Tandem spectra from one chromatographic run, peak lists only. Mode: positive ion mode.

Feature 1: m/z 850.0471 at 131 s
> 50 % at m/z 808.003.
15–50 % at m/z 151.009 161.019 247.945 249.072 357.942 438.199 466.759 543.961 547.422 654.793 677.005 808.087 809.005.

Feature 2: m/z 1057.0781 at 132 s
> 50 % at m/z 136.075 944.000.
15–50 % at m/z 100.135 114.106 134.966 137.071 158.015 259.157 537.022 944.973 945.977 993.976 995.911 1021.936.

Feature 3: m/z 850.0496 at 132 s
> 50 % at m/z 808.000.
15–50 % at m/z 119.013 133.000 153.988 175.995 299.337 327.998 348.984 384.961 627.994 675.967 788.595 808.991 810.039.

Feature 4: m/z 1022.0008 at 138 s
> 50 % at m/z 525.221 944.000.
15–50 % at m/z 359.356 506.906 526.476 563.983 642.850 705.967 775.721 812.647 905.098 943.311 945.019 946.003.

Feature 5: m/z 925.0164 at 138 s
> 50 % at m/z 922.009.
15–50 % at m/z 923.012.
≤ 15 % at m/z 677.978 789.989.

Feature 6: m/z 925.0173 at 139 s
> 50 % at m/z 922.011.
15–50 % at m/z 923.015.
≤ 15 % at m/z 247.937 565.958 677.976 789.984 790.990.

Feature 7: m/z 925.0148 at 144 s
> 50 % at m/z 922.010.
15–50 % at m/z 923.011.
≤ 15 % at m/z 453.954 565.965 677.975 789.990 790.983.

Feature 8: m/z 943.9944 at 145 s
> 50 % at m/z 943.986.
15–50 % at m/z 330.765 382.194 440.026 442.505 453.991 482.472 498.508 571.728 822.029 878.330 904.439.
≤ 15 % at m/z 433.910 435.844.

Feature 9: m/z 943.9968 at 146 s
> 50 % at m/z 943.989.
15–50 % at m/z 451.514 895.590.
≤ 15 % at m/z 299.196 365.821 425.005 451.480 452.944 480.485 598.138 691.965 751.669 770.679 928.619.

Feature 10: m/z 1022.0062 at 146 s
> 50 % at m/z 943.986.
15–50 % at m/z 311.167 366.811 699.077 721.850 809.648 935.929 944.050 945.005 945.984 978.967 991.938 1011.503 1022.012.

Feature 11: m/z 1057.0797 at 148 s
> 50 % at m/z 136.072 943.982.
15–50 % at m/z 107.964 114.097 136.110 138.098 547.031 573.023 713.931 940.751 942.150 943.849 944.982 976.957.

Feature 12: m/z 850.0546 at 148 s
> 50 % at m/z 808.003.
15–50 % at m/z 368.376 437.370 451.945 543.958 563.976 675.892 808.083 809.007.
≤ 15 % at m/z 320.921 340.926 400.955 574.038 649.781.

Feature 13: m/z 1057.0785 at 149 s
> 50 % at m/z 943.987.
15–50 % at m/z 136.073 144.062 514.895 863.201 944.974 945.014 1006.900.
≤ 15 % at m/z 135.019 632.882 723.627 940.837 943.653 944.124.

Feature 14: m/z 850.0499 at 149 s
> 50 % at m/z 807.996.
15–50 % at m/z 328.975 347.994 395.308 431.968 471.964 543.960 583.961 650.289 655.975 675.993 695.976 710.691 808.063.

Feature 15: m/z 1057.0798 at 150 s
> 50 % at m/z 943.980.
15–50 % at m/z 136.073.
≤ 15 % at m/z 136.034 450.200 463.780 641.699 743.344 779.272 832.717 838.839 849.868 884.031 943.702 944.893.

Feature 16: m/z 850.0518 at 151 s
> 50 % at m/z 807.995.
15–50 % at m/z 129.064 258.971 391.927 675.977 714.016 806.485 809.003 809.963.
≤ 15 % at m/z 101.995 189.940 412.850 543.971 583.965.

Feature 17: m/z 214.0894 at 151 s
> 50 % at m/z 136.073.
15–50 % at m/z 101.003 120.949 128.960 132.959 137.075 178.922 184.032.
≤ 15 % at m/z 152.183.

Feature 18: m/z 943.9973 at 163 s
> 50 % at m/z 943.993.
15–50 % at m/z 158.961 175.979 395.482 405.499 442.467 451.496 470.888 480.481 484.122 599.990 657.965 733.932 902.005.

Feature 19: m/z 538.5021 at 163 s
> 50 % at m/z 115.963 320.879 343.983 387.845 395.482 433.475 451.946 454.912.
15–50 % at m/z 157.019 294.851 379.080 405.134 431.956 445.806.

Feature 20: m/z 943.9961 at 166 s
> 50 % at m/z 943.987.
15–50 % at m/z 134.022 135.003 173.003 448.896 451.472 477.837 498.997 528.835 545.942 574.802 683.156 775.732 901.974.

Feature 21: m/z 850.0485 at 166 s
> 50 % at m/z 807.995.
15–50 % at m/z 254.967 339.935 675.981 732.100 809.016 809.980.
≤ 15 % at m/z 124.033 348.977 359.948 501.008 618.470 655.965 803.634.

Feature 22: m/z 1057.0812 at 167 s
> 50 % at m/z 136.072 943.983.
15–50 % at m/z 193.042 500.367 512.883 537.013 636.843 708.597 770.905 852.005 863.956 933.246 944.981 957.589.

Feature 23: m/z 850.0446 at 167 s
> 50 % at m/z 808.007.
15–50 % at m/z 261.975 431.960 509.211 563.950 583.973 598.007 614.975 618.811 658.470 676.008 677.989 695.010 808.994.

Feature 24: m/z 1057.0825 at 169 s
> 50 % at m/z 136.072 943.990 944.992.
15–50 % at m/z 521.169 531.167 678.648 785.424 789.962 797.451 818.928 943.592 945.998 946.627 977.934.

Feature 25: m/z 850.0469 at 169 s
> 50 % at m/z 808.000.
15–50 % at m/z 641.987 809.004.
≤ 15 % at m/z 117.029 153.988 164.952 431.951 456.969 538.698 619.173 661.108 675.967 703.267 808.080.

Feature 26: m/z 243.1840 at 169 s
> 50 % at m/z 102.092 123.118.
15–50 % at m/z 128.114.
≤ 15 % at m/z 96.088 103.092 108.084 115.965 123.144 124.120 130.968 175.955 184.178 202.108 241.139.

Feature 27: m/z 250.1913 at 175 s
> 50 % at m/z 102.091 123.117.
15–50 % at m/z 74.875 91.052 92.027 115.961 116.109 120.056 128.102 129.111 142.119 142.132 145.137 149.045.

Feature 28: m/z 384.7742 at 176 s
> 50 % at m/z 123.118 202.111.
15–50 % at m/z 95.084 102.088 138.026 193.138 223.106 239.236 286.183 314.204 331.935 332.207 345.272 348.832.

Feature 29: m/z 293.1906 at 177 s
> 50 % at m/z 102.090 145.049 202.107.
15–50 % at m/z 66.957 85.941 96.076 96.921 99.045 102.023 103.092 123.118 124.120 193.136 228.119.

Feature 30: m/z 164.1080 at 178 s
> 50 % at m/z 145.055 147.068 160.076.
15–50 % at m/z 135.906 146.068 146.172 148.103 161.077.

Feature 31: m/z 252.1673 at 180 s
> 50 % at m/z 102.091 120.056 123.116.
15–50 % at m/z 122.058 128.109 143.096 145.053 158.097 168.923 184.172 186.932 198.930 202.105 211.897.

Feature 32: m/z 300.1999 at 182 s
> 50 % at m/z 123.118 145.052 202.108 216.122 227.137.
15–50 % at m/z 99.046 143.092 146.047 156.100 162.069 217.124 227.163 244.146 245.151.

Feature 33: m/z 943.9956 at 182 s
> 50 % at m/z 943.997.
15–50 % at m/z 133.978 188.973 342.921 359.254 442.991 480.492 480.983 498.512 507.495 565.953 725.872 828.049 902.029.

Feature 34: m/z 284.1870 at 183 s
> 50 % at m/z 145.052 202.107.
15–50 % at m/z 144.064 146.049 168.930 203.116.
≤ 15 % at m/z 93.059 101.019 116.109 123.116 124.100 124.984 155.069 163.023.

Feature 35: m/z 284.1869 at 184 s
> 50 % at m/z 145.051 202.108.
15–50 % at m/z 102.093 116.070 227.138 228.127 234.958.
≤ 15 % at m/z 95.084 100.053 121.013 142.975 146.049 183.115 217.943.

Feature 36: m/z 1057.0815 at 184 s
> 50 % at m/z 136.074 943.981.
15–50 % at m/z 139.007 140.037 158.975 288.920 532.498 602.708 622.987 645.031 743.713 794.822 878.654 945.000.

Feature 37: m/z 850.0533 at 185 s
> 50 % at m/z 807.999.
15–50 % at m/z 219.886 329.019 355.923 388.995 440.013 451.954 598.951 603.911 675.972 689.287 768.449 809.004 810.014.

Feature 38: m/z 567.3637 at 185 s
> 50 % at m/z 202.108.
15–50 % at m/z 137.092 145.055 166.169 175.984 203.112 254.904 324.215 388.025 485.277 486.286 487.299 559.069 567.370.

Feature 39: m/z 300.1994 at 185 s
> 50 % at m/z 102.091 123.116 202.108.
15–50 % at m/z 99.044 107.080 115.036 138.026 145.052 146.052 159.063 160.072 171.126 193.136 228.110.

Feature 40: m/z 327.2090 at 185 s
> 50 % at m/z 172.074 173.083 184.072 186.089 309.194 327.207.
15–50 % at m/z 121.064 160.079 174.085 185.086 197.098 210.098 307.176 325.190.

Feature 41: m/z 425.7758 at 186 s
> 50 % at m/z 123.116 202.107 285.182.
15–50 % at m/z 53.899 102.088 143.093 145.050 184.134 239.091 243.133 284.173 297.687 317.706 425.781.

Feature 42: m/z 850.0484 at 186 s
> 50 % at m/z 807.994.
15–50 % at m/z 145.055 158.975 163.094 166.171 323.043 563.966 768.460 808.993.
≤ 15 % at m/z 173.994 284.254 431.945 543.966 675.984.

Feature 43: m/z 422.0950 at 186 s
> 50 % at m/z 123.024 165.072.
15–50 % at m/z 56.894 87.971 125.029 143.094 163.066 270.928 285.201.
≤ 15 % at m/z 124.029 124.037 206.095 284.197 394.252.

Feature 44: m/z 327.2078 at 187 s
> 50 % at m/z 160.073 309.196 327.206.
15–50 % at m/z 123.115 162.087 172.079 173.083 184.076 186.094 198.090 253.131 307.182 310.204 325.192.

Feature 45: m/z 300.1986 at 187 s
> 50 % at m/z 102.091 120.060 123.119 202.108 216.126.
15–50 % at m/z 99.046 146.049 146.085 154.092 165.111 194.904 204.116 212.918 273.107.

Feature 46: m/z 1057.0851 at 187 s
> 50 % at m/z 125.973 136.076 155.121 427.940 467.099 529.535 556.516 606.520 621.160 795.743 943.989.
15–50 % at m/z 107.968 223.056 323.057.

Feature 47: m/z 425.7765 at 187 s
> 50 % at m/z 202.108.
15–50 % at m/z 123.122 124.124 142.882 145.048 162.076 184.135 211.171 284.184 285.185 285.692 297.704 324.219 384.732.

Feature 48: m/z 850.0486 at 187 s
> 50 % at m/z 808.009.
15–50 % at m/z 123.135 144.026 245.948 285.178 430.913 451.958 485.285 543.975 620.828 676.984 801.835 808.977 850.058.

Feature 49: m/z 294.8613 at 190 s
> 50 % at m/z 102.091 123.117 145.050 164.110 189.079.
15–50 % at m/z 99.049 120.058 128.080 159.068 165.106 188.009 202.105 203.105 216.123.

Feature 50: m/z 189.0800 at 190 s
> 50 % at m/z 117.060 130.068 146.059 160.076 174.058.
15–50 % at m/z 89.040 94.062 118.060 119.069 145.074 146.991 157.920 159.066 175.067.

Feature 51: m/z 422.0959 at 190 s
> 50 % at m/z 123.024 165.073.
15–50 % at m/z 70.961 145.051 159.060 166.071 194.055 246.118 286.187 312.706 335.048 345.990 367.250 404.098.

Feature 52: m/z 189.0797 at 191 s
> 50 % at m/z 117.059 146.061.
15–50 % at m/z 89.125 92.061 129.058 130.063 145.052 151.046 158.060 160.076 161.085 173.043 174.055 175.050.

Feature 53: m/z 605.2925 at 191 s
> 50 % at m/z 327.207.
15–50 % at m/z 328.208.
≤ 15 % at m/z 309.196 310.203.

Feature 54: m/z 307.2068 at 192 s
> 50 % at m/z 116.108 123.115 145.052 164.105 202.111.
15–50 % at m/z 99.046 101.027 102.096 108.896 189.077 200.152 203.113 216.123 227.059.

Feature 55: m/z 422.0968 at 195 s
> 50 % at m/z 123.025 165.072.
≤ 15 % at m/z 112.049 113.039 126.130 149.023 165.111 166.078 206.095 279.219 339.179 402.095 405.102 422.093.

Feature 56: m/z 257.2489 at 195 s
> 50 % at m/z 161.070 174.067 175.087 213.152 242.191.
15–50 % at m/z 121.954 132.065 134.942 137.129 158.837 170.094 182.088 183.107 241.131.

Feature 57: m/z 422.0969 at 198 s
> 50 % at m/z 123.025 165.071.
15–50 % at m/z 124.026 163.056 166.073.
≤ 15 % at m/z 72.052 125.033 238.018 242.113 251.039 295.185 313.206 402.088 404.102.

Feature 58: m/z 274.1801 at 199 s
> 50 % at m/z 120.958 184.115 185.118 274.179.
15–50 % at m/z 125.059 133.980 135.938 158.098 171.102 172.112 201.037 214.119 234.950 256.174.

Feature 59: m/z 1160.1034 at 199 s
> 50 % at m/z 239.091.
15–50 % at m/z 141.148 238.107 240.091 241.069 753.219 944.001.
≤ 15 % at m/z 100.071 194.169 226.954 239.162 810.044 831.798 929.649.

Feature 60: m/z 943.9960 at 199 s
> 50 % at m/z 943.998.
15–50 % at m/z 132.987 166.156 185.111 301.203 368.456 395.992 402.778 414.262 424.468 442.468 499.094 658.000 842.734.

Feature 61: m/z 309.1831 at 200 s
> 50 % at m/z 120.058 122.057 159.064 202.107.
15–50 % at m/z 101.022 118.051 123.117 146.055 146.076 148.068 159.085 165.920 200.132 216.119.

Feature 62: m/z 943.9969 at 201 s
> 50 % at m/z 943.998.
15–50 % at m/z 315.047 358.051 390.955 424.972 481.183 498.496 507.506 533.734 606.868 628.158 657.949 687.678 803.001.

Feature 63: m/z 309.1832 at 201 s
> 50 % at m/z 120.059 141.049 145.045 202.108.
15–50 % at m/z 94.065 99.042 100.045 122.057 143.089 155.998 189.072 207.006 246.799 306.069.

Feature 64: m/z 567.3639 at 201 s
> 50 % at m/z 166.159 284.194 567.363.
15–50 % at m/z 210.963 227.127 282.859 285.184 297.680 315.182 342.965 403.225 428.677 452.241 485.287.

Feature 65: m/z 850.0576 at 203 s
> 50 % at m/z 808.001.
15–50 % at m/z 293.127 342.932 359.948 382.143 451.971 543.965 655.963 675.989 808.994.
≤ 15 % at m/z 246.265 276.900 503.930 552.009.

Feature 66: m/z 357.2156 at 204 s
> 50 % at m/z 115.043 143.096 145.047 159.064 202.109.
15–50 % at m/z 84.027 107.858 120.058 123.117 128.107 184.134 216.119 217.129 228.110.

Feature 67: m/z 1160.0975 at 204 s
> 50 % at m/z 239.089.
15–50 % at m/z 240.088 241.095 309.183 354.078 588.042.
≤ 15 % at m/z 107.968 122.059 172.979 241.069 490.893 854.679 915.696 928.006.

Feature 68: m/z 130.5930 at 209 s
> 50 % at m/z 117.057.
15–50 % at m/z 70.881 93.045 94.050 101.039 104.058 116.054 117.932 118.063 119.065 120.047 121.085 128.051.
≤ 15 % at m/z 105.051.

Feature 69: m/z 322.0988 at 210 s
> 50 % at m/z 253.002 254.011 276.022 320.074.
15–50 % at m/z 214.000 221.975 225.010 238.010 255.022 264.885 275.030 277.039 282.044 295.051.

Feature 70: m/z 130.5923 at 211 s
> 50 % at m/z 117.058 118.065.
15–50 % at m/z 57.935 104.052 105.049 111.895 116.053 128.050 129.047.
≤ 15 % at m/z 58.913 69.924 73.890 74.022 89.038.

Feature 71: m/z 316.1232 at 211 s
> 50 % at m/z 167.073 180.078 274.020.
15–50 % at m/z 106.008 115.035 132.114 133.019 194.097 202.023 252.134 255.129 260.058 275.032 301.096.

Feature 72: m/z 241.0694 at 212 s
> 50 % at m/z 175.083.
15–50 % at m/z 129.965 132.067 144.070 145.075 160.064 172.062 174.053 174.082 186.087 187.096 208.105 210.128 218.875.

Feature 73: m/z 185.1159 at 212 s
> 50 % at m/z 143.060 144.069.
15–50 % at m/z 72.072 98.969 116.972 117.053 118.066 127.037 144.045 158.058 159.068 161.042 171.056 172.064.

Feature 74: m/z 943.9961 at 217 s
> 50 % at m/z 943.991.
15–50 % at m/z 194.000 270.718 285.995 294.915 378.835 415.913 471.147 522.178 529.948 553.858 576.918 789.982 830.892.

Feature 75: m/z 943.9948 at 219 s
> 50 % at m/z 386.380 492.783 943.983.
15–50 % at m/z 241.074 406.995 433.106 454.908 531.997 579.411 588.679 722.813 823.285 850.977 921.979.

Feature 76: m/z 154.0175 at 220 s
> 50 % at m/z 59.994 98.985 126.014 128.012.
15–50 % at m/z 99.001.

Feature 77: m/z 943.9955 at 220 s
> 50 % at m/z 943.984.
15–50 % at m/z 203.077 397.836 424.480 453.991 473.712 481.323 545.947 556.892 595.231 668.678 709.000 713.639 747.806.

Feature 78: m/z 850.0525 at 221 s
> 50 % at m/z 807.999.
15–50 % at m/z 331.891 389.701 401.956 411.028 426.796 436.883 451.937 524.965 563.971 583.932 675.966 676.979 808.983.

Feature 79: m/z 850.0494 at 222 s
> 50 % at m/z 808.008.
15–50 % at m/z 173.987 176.976 245.934 278.967 281.960 370.974 421.836 432.878 451.966 452.360 470.784 563.719 809.022.

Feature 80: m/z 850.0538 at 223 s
> 50 % at m/z 807.997.
15–50 % at m/z 141.103 245.934 289.753 320.918 360.058 390.975 463.253 465.016 502.399 563.959 643.890 676.004 809.010.

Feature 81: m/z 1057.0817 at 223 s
> 50 % at m/z 136.074 943.975.
15–50 % at m/z 247.012 409.182 494.140 595.644 633.779 662.081 694.119 744.805 752.887 779.284 862.857 911.925.

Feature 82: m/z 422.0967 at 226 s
> 50 % at m/z 123.025 165.072.
15–50 % at m/z 166.075.
≤ 15 % at m/z 124.029 404.086 422.098.

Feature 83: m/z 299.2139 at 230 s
> 50 % at m/z 184.111 185.122 198.129 212.146 254.192 299.210.
15–50 % at m/z 95.084 126.061 172.113 210.131 218.996 240.179 241.176 255.155.

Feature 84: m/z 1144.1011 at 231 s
> 50 % at m/z 223.094.
15–50 % at m/z 224.098 241.099 551.934 907.704 943.993.
≤ 15 % at m/z 56.012 69.946 176.894 225.150 667.721 668.714 770.950 864.951.

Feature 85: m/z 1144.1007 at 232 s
> 50 % at m/z 223.093.
15–50 % at m/z 66.938 224.099 241.111 649.046 853.679 943.989 944.045.
≤ 15 % at m/z 222.144 243.944 319.255 480.974 568.701 927.467.

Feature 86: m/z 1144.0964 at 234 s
> 50 % at m/z 223.095.
15–50 % at m/z 224.097 301.210 477.828 481.005 592.016 641.130 692.981 720.392 784.699 837.324 846.252 873.665 943.993.

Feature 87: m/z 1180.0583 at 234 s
> 50 % at m/z 259.059.
15–50 % at m/z 304.209 417.819 481.917 661.277 669.795 788.925 921.995 943.939 943.986 959.936 1169.819.
≤ 15 % at m/z 133.982 737.917.

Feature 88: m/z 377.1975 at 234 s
> 50 % at m/z 105.068 121.065 171.118 187.107 267.172.
15–50 % at m/z 59.091 78.053 107.089 121.102 122.073 166.074 169.106 175.118 211.171.

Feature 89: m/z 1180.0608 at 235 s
> 50 % at m/z 259.059.
15–50 % at m/z 75.011 88.860 99.042 135.007 261.071 274.890 353.161 552.350 909.738 943.981 944.033 945.036 1071.833.

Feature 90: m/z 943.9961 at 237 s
> 50 % at m/z 259.051 289.171 424.468 438.962 480.494 498.494 512.158 534.834 546.952 697.079 728.266 746.870 769.840 776.863.

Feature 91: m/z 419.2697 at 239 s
> 50 % at m/z 123.025 165.072.
15–50 % at m/z 166.075.
≤ 15 % at m/z 124.028 158.117 206.100 402.089 404.080.

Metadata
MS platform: maXis
Study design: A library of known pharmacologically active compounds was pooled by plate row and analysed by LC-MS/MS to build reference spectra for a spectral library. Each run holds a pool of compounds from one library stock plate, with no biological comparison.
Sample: run type: standard; dose: 10 µM; extract: methanol
Data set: NIH Pharmacologically Active Library
Repository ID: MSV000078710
